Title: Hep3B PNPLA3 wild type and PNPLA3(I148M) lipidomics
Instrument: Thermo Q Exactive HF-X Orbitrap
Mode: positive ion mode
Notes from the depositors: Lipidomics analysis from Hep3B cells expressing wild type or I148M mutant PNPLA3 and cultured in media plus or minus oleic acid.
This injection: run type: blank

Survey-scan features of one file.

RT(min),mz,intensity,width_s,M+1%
17.05,646.6330,1.2e5,8,-
17.07,470.3502,1.3e5,18,-
17.07,577.5126,1.3e5,30,-
17.07,701.6906,1.2e5,4,-
17.07,402.3364,1.1e5,66,-
17.07,311.2944,1.0e5,13,-
17.07,272.2217,1.0e5,11,-
17.07,719.6130,9.6e4,22,-
17.07,353.2487,8.3e4,8,-
17.08,726.4620,1.5e5,31,-
17.08,308.2429,1.1e5,29,-
17.08,805.6066,1.1e5,17,-
17.08,231.1201,1.0e5,6,-
17.08,266.1385,1.0e5,5,-
17.10,274.2011,1.0e5,14,-
17.10,327.2894,8.5e4,6,-
17.11,748.6661,1.7e5,22,-
17.11,1008.9497,1.1e5,26,-
17.11,407.3324,8.9e4,5,-
17.13,409.1984,1.6e5,240,-
17.13,277.2160,1.1e5,21,-
17.13,861.2493,1.0e5,12,-
17.13,528.4106,1.0e5,14,-
17.13,919.8797,9.0e4,8,-
17.13,252.1805,8.2e4,9,-
17.14,287.1465,1.5e5,22,-
17.14,535.5022,1.2e5,7,-
17.14,327.0779,1.0e5,12,-
17.16,710.6934,1.5e5,16,-
17.16,496.3849,1.3e5,37,-
17.16,705.5902,1.2e5,6,-
17.16,696.6475,8.6e4,7,-
17.17,552.2438,1.2e5,28,-
17.17,784.7289,1.2e5,19,-
17.17,707.0801,1.0e5,5,-
17.17,243.0192,9.8e4,4,-
17.19,697.6540,1.7e5,9,-
17.19,701.5471,1.6e5,10,-
17.19,232.1808,1.2e5,12,-
17.19,308.2793,1.0e5,14,-
17.19,258.1699,1.0e5,16,-
17.19,225.1847,9.8e4,16,-
17.19,351.0992,9.0e4,14,-
17.20,801.7268,1.4e5,30,-
17.20,705.7225,1.4e5,4,-
17.20,816.7188,1.2e5,23,-
17.20,255.1953,1.2e5,8,-
17.20,815.7782,1.1e5,12,-
17.20,271.1901,1.1e5,17,-
17.20,239.1274,1.1e5,17,-
17.20,399.3080,1.0e5,11,-
17.20,478.3161,8.2e4,4,-
17.22,592.5675,1.5e5,10,-
17.22,203.0590,1.2e5,26,-
17.22,642.6011,1.1e5,16,-
17.22,325.2725,1.0e5,10,-
17.22,218.1386,1.0e5,19,-
17.22,733.6646,9.5e4,7,-
17.22,549.4815,8.5e4,9,-
17.22,314.1465,8.4e4,8,-
17.22,230.1386,7.8e4,6,-
17.23,748.6833,1.2e5,10,-
17.23,233.1535,1.0e5,9,-
17.23,265.2161,9.9e4,10,-
17.23,272.2218,8.8e4,6,-
17.23,463.3535,8.0e4,6,-
17.23,333.2996,8.0e4,8,-
17.25,214.4916,1.7e5,9,-
17.25,742.6824,1.4e5,4,-
17.25,492.3658,1.1e5,18,-
17.25,572.4372,9.9e4,10,-
17.25,701.4084,9.8e4,9,-
17.25,272.2581,8.9e4,5,-
17.25,235.1006,8.1e4,9,-
17.26,267.1952,1.3e5,21,-
17.26,273.0620,1.2e5,53,-
17.26,740.7030,1.1e5,10,-
17.28,1043.9474,1.3e5,23,-
17.28,542.4264,1.0e5,22,-
17.29,371.1011,1.3e5,21,-
17.29,277.2159,1.1e5,14,-
17.31,287.0806,8.6e4,9,-
17.31,392.2873,8.1e4,7,-
17.32,271.1690,1.2e5,8,-
17.32,482.3243,1.0e5,20,-
17.32,348.2015,1.0e5,11,-
17.32,697.6568,9.6e4,6,-
17.34,547.0717,1.5e5,16,-
17.34,983.2768,1.5e5,12,-
17.34,420.3467,1.2e5,83,-
17.34,444.1861,1.1e5,15,-
17.34,272.2217,1.0e5,8,-
17.34,284.2945,1.0e5,10,-
17.35,316.2845,1.4e5,51,-
17.35,1066.9838,1.3e5,5,-
17.35,558.4211,1.3e5,25,-
17.35,288.2531,1.3e5,36,-
17.35,452.3578,1.2e5,55,-
17.35,999.9257,1.2e5,5,-
17.35,1325.1966,1.1e5,4,-
